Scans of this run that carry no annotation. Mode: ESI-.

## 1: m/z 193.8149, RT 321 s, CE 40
160.8414 [100]
158.8460 [10]
61.9872 [5]
193.8155 [4]

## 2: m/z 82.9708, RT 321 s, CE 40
68.9217 [100]
67.1484 [97]
54.3813 [93]
61.3524 [91]
63.6395 [89]
58.4979 [85]
61.5463 [84]
52.1832 [84]
71.8299 [83]
71.7422 [83]
60.3143 [79]
78.2441 [78]
63.7400 [77]
67.0627 [76]

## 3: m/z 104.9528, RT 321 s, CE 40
92.9591 [100]
60.9690 [39]
72.6137 [31]
80.1460 [29]
87.9729 [26]

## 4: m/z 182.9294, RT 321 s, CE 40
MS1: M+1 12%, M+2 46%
61.9873 [100]
182.9294 [54]

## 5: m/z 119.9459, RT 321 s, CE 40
61.9873 [100]
92.9589 [55]
76.9638 [10]

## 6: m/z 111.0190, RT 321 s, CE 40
111.0190 [100]
68.9945 [19]

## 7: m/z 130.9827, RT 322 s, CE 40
102.9873 [100]
115.9196 [48]
54.0629 [27]
86.9919 [26]

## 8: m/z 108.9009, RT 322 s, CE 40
108.9005 [100]
56.6947 [96]

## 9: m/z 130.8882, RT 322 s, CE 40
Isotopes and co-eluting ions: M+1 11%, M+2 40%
130.8883 [100]
102.9876 [3]
115.9184 [1]
78.0379 [1]

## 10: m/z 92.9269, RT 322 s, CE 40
92.9270 [100]

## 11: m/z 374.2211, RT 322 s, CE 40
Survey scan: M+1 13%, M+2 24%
374.2179 [100]
217.0984 [83]
126.8739 [76]
141.1575 [72]
68.9163 [60]

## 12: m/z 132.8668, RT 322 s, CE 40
132.8661 [100]
92.0243 [14]
99.9245 [9]
115.9193 [8]
107.0352 [8]

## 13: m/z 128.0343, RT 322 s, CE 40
128.0343 [100]
127.8713 [45]

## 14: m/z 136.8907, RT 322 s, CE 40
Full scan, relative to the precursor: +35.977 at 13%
110.9250 [100]
94.9300 [28]
136.8914 [22]
61.9869 [5]

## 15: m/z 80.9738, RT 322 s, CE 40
80.9157 [100]

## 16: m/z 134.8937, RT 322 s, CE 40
134.8934 [100]
99.9253 [5]
92.0245 [5]
73.9160 [2]
93.0330 [2]

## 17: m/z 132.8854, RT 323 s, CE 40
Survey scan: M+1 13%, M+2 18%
132.8857 [100]
92.0244 [4]
99.9247 [4]
107.0353 [2]
72.0344 [2]
75.9717 [2]

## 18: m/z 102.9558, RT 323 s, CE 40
92.9581 [100]
96.4244 [53]
100.4807 [47]
96.4418 [47]
80.0644 [43]

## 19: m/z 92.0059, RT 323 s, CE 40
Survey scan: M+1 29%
75.2811 [100]
80.1403 [92]
73.8179 [89]
56.1579 [89]
71.9771 [89]
65.7753 [88]
70.8965 [86]
68.1595 [84]
78.4557 [84]
73.4526 [83]
64.4449 [83]
62.5899 [82]
56.6440 [80]
65.5655 [78]

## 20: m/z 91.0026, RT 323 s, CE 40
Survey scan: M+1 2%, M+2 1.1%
88.9413 [100]
72.2182 [94]

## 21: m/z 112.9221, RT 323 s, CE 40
112.9220 [100]
102.9878 [14]
86.9924 [10]
74.9308 [6]
107.8626 [6]

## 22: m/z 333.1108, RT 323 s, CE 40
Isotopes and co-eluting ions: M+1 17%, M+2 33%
303.0970 [100]
218.7164 [82]
82.7034 [65]
62.6526 [65]
54.1258 [57]

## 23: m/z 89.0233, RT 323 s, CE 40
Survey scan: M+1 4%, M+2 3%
89.0234 [100]
87.0078 [2]
71.0124 [2]
71.9486 [1]

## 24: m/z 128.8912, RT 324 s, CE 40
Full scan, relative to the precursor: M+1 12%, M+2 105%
128.8912 [100]
102.9877 [2]

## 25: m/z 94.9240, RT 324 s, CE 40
94.9238 [100]
78.9579 [70]
79.9563 [10]

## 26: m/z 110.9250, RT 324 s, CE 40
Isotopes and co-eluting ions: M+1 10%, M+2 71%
110.9251 [100]
108.5903 [5]
54.7850 [5]
86.3464 [5]

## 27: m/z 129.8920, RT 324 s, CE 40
129.8919 [100]
102.9875 [28]
85.0643 [8]

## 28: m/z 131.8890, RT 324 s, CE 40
131.8889 [100]
93.1187 [5]

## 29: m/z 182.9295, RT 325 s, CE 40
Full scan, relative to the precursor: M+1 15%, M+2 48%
61.9873 [100]
182.9294 [55]

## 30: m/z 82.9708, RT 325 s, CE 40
62.2278 [100]
76.4207 [87]
77.5997 [84]
60.3294 [82]
57.2613 [80]
62.2454 [79]
59.6494 [77]
70.1668 [77]
54.9963 [76]
76.5438 [74]
54.2219 [73]
67.0622 [72]
74.3837 [71]
80.5256 [70]

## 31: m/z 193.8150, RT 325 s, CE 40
160.8414 [100]
158.8459 [10]
61.9873 [6]
193.8153 [5]

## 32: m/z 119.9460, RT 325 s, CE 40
61.9873 [100]
92.9588 [55]
76.9635 [12]
93.9596 [6]

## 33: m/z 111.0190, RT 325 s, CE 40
111.0184 [100]
80.0894 [19]
55.0681 [16]

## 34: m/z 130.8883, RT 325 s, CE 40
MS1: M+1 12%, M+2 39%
130.8883 [100]
102.9877 [3]
115.9187 [1]

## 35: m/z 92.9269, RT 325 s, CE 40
92.9270 [100]
74.9327 [4]
63.1032 [4]
51.6164 [4]

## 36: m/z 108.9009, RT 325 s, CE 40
66.0239 [100]

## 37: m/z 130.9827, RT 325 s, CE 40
102.9878 [100]
115.9196 [33]
76.0975 [25]

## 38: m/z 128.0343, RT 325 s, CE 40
128.0343 [100]
67.0482 [14]

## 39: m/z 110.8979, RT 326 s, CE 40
110.8990 [100]
84.7293 [77]

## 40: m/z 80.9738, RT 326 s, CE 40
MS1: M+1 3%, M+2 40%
70.2814 [100]
62.7243 [95]

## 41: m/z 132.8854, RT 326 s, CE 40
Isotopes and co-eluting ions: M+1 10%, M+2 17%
132.8855 [100]
99.9253 [2]
115.9197 [2]
80.0511 [1]
59.8963 [1]

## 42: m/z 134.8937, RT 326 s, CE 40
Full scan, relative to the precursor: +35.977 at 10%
134.8936 [100]
99.9247 [4]
92.0240 [4]
117.0643 [1]
80.0539 [1]

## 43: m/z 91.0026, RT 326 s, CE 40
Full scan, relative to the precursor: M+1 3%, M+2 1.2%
80.1352 [100]
86.3193 [94]
80.1474 [84]

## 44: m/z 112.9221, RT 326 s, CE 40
112.9222 [100]
102.9870 [17]
69.0326 [8]

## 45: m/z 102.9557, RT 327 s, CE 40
92.9591 [100]
74.9929 [65]
76.8956 [43]
57.0338 [35]

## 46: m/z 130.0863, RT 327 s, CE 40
130.0861 [100]
102.9876 [40]
61.9869 [13]

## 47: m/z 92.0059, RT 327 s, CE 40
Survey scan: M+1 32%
80.1340 [100]
77.8193 [90]
51.5655 [85]

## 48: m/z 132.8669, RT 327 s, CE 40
132.8661 [100]
92.0242 [10]
115.9191 [10]
99.9244 [9]
107.0345 [8]

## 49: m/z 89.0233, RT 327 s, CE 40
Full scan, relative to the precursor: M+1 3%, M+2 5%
89.0233 [100]
71.0129 [3]
87.0081 [1]
67.0822 [1]
69.9836 [1]

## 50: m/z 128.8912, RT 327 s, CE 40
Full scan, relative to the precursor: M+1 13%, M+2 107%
128.8912 [100]
102.9875 [2]
54.0692 [1]

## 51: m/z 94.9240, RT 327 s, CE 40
94.9238 [100]
78.9580 [64]
79.9555 [12]

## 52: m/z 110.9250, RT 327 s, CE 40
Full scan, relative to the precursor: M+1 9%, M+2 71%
110.9249 [100]
65.9352 [6]

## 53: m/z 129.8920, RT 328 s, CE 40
129.8917 [100]
102.9870 [25]
61.9874 [6]

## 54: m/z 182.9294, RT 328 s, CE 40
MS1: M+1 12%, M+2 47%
61.9873 [100]
182.9294 [54]

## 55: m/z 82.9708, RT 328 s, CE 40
63.9895 [100]
80.9551 [98]

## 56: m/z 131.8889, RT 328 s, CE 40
131.8892 [100]
115.9193 [11]
103.9890 [9]
104.9843 [5]

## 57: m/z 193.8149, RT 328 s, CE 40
160.8413 [100]
158.8458 [10]
61.9872 [6]
193.8153 [4]

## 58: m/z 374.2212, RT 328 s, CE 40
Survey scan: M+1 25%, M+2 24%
218.7352 [100]
128.8912 [98]
172.5121 [93]
243.8528 [86]
50.7505 [78]
59.9271 [77]
112.3722 [75]

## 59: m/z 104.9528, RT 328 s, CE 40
92.9586 [100]
76.9643 [63]
63.6398 [32]
56.3405 [27]

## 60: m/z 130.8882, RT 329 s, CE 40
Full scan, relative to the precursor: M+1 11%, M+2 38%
130.8883 [100]
102.9874 [2]
61.9871 [1]
80.0568 [1]

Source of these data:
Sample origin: Homo sapiens
Mass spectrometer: Thermo Orbitrap Exploris 120
Method: negative ion mode, C18
Material: whole blood
Run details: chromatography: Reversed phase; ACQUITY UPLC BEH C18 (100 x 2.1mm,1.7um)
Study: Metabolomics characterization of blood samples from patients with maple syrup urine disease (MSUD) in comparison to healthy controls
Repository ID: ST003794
